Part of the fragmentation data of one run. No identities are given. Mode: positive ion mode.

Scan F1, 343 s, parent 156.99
BEGIN PEAKS
1. 133.975 17
2. 125.003 27
3. 115.964 100
4. 106.992 25
5. 97.008 8
6. 92.948 10
7. 78.997 5
8. 74.938 31
9. 63.962 3
END PEAKS

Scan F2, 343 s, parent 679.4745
BEGIN PEAKS
1. 679.475 100
2. 568.424 1
3. 567.422 13
END PEAKS

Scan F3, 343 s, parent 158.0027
BEGIN PEAKS
1. 148.019 2
2. 146.961 2
3. 135.970 5
4. 135.946 4
5. 133.975 11
6. 130.008 2
7. 128.951 7
8. 125.003 100
9. 117.960 27
10. 116.961 3
11. 115.964 62
12. 106.992 89
13. 102.092 8
14. 97.008 33
15. 94.944 3
16. 92.949 8
17. 78.998 17
18. 76.934 9
19. 74.938 25
20. 63.911 2
21. 57.071 2
22. 55.935 6
END PEAKS

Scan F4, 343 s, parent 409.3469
BEGIN PEAKS
1. 205.159 55
2. 203.180 74
3. 201.164 39
4. 191.180 21
5. 189.164 49
6. 187.149 49
7. 177.164 67
8. 175.148 47
9. 173.132 19
10. 163.148 51
11. 161.133 37
12. 159.117 28
13. 149.133 65
14. 147.117 45
15. 145.101 27
16. 137.133 21
17. 135.117 48
18. 133.101 43
19. 123.117 34
20. 121.101 76
21. 119.086 41
22. 109.102 68
23. 107.086 71
24. 105.070 29
25. 95.086 100
26. 93.070 29
27. 81.070 53
28. 69.071 26
END PEAKS

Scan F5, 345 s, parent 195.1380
BEGIN PEAKS
1. 195.138 26
2. 185.006 31
3. 177.127 19
4. 166.995 35
5. 159.117 25
6. 149.132 19
7. 135.117 49
8. 135.080 13
9. 135.044 14
10. 133.101 39
11. 131.085 27
12. 121.101 16
13. 121.065 27
14. 117.070 22
15. 107.086 34
16. 105.070 16
17. 97.065 19
18. 95.086 55
19. 93.070 60
20. 91.055 35
21. 83.086 12
22. 83.050 23
23. 81.070 100
24. 81.034 55
25. 79.055 35
26. 69.071 15
27. 67.055 59
28. 55.055 12
END PEAKS

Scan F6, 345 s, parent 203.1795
BEGIN PEAKS
1. 203.179 97
2. 180.984 10
3. 175.148 17
4. 162.974 9
5. 161.132 29
6. 159.117 3
7. 148.120 6
8. 147.117 100
9. 145.101 5
10. 135.117 8
11. 133.101 54
12. 123.117 9
13. 121.101 25
14. 119.086 38
15. 116.952 3
16. 109.101 45
17. 107.086 30
18. 105.070 59
19. 95.086 52
20. 93.070 12
21. 91.055 8
22. 84.960 39
23. 83.086 5
24. 81.070 30
25. 69.071 13
26. 67.055 8
27. 57.070 5
28. 55.055 5
END PEAKS

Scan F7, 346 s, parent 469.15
BEGIN PEAKS
1. 469.149 100
2. 451.138 2
3. 437.123 7
4. 424.110 9
5. 423.107 61
6. 422.098 2
7. 421.090 1
8. 235.096 8
9. 234.089 10
10. 207.065 7
END PEAKS

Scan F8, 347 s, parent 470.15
BEGIN PEAKS
1. 470.153 78
2. 438.125 5
3. 437.123 11
4. 425.341 7
5. 425.114 5
6. 424.111 41
7. 423.107 100
8. 422.098 4
9. 421.087 2
10. 419.113 2
11. 235.169 8
12. 235.096 14
13. 234.089 16
14. 217.158 5
15. 208.069 2
16. 207.065 12
17. 189.164 9
18. 175.148 6
19. 161.132 2
20. 135.117 3
21. 133.101 3
22. 121.101 4
23. 119.086 4
24. 109.101 3
25. 107.086 4
26. 95.086 5
27. 81.070 2
28. 63.991 3
END PEAKS

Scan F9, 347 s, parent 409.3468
BEGIN PEAKS
1. 205.159 57
2. 203.179 100
3. 201.164 17
4. 191.179 14
5. 189.164 35
6. 187.148 35
7. 177.164 82
8. 175.148 47
9. 163.148 44
10. 163.112 18
11. 161.133 25
12. 159.117 12
13. 149.133 61
14. 147.117 35
15. 145.101 17
16. 135.117 33
17. 133.101 37
18. 123.117 23
19. 121.101 64
20. 119.086 29
21. 109.101 55
22. 107.086 65
23. 105.070 20
24. 95.086 95
25. 93.070 26
26. 83.086 11
27. 81.070 38
28. 69.070 17
END PEAKS

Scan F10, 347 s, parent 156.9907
BEGIN PEAKS
1. 133.975 18
2. 125.003 21
3. 116.973 3
4. 115.964 100
5. 106.992 20
6. 97.008 7
7. 92.949 10
8. 78.998 4
9. 74.938 33
END PEAKS

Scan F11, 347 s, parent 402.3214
BEGIN PEAKS
1. 384.311 45
2. 369.976 5
3. 366.300 21
4. 354.300 26
5. 337.292 5
6. 336.290 43
7. 324.290 7
8. 318.278 6
9. 306.279 14
10. 265.252 5
11. 146.081 6
12. 128.071 33
13. 116.071 7
14. 114.055 9
15. 109.101 5
16. 98.060 100
17. 97.102 5
18. 96.045 7
19. 95.086 8
20. 86.060 5
21. 85.102 4
22. 84.045 8
23. 83.086 6
24. 81.071 5
25. 71.086 6
26. 70.066 8
27. 69.070 5
28. 57.071 8
END PEAKS

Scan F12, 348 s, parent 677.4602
BEGIN PEAKS
1. 677.461 100
2. 617.443 1
3. 566.411 2
4. 565.496 1
5. 565.407 16
6. 515.320 3
7. 277.091 2
8. 64.049 5
END PEAKS

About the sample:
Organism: Euphorbiaceae
MS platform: Q-Exactive Plus
Study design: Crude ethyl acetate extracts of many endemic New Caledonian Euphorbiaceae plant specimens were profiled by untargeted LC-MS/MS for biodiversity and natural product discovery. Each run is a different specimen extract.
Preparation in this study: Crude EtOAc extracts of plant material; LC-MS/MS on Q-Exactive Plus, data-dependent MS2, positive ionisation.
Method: Q-Exactive Plus, ddMS2, positive mode
Setting: New Caledonia
Material: plant crude extract
Extract: ethyl acetate
Title: New Caledonian Euphorbiaceae part2
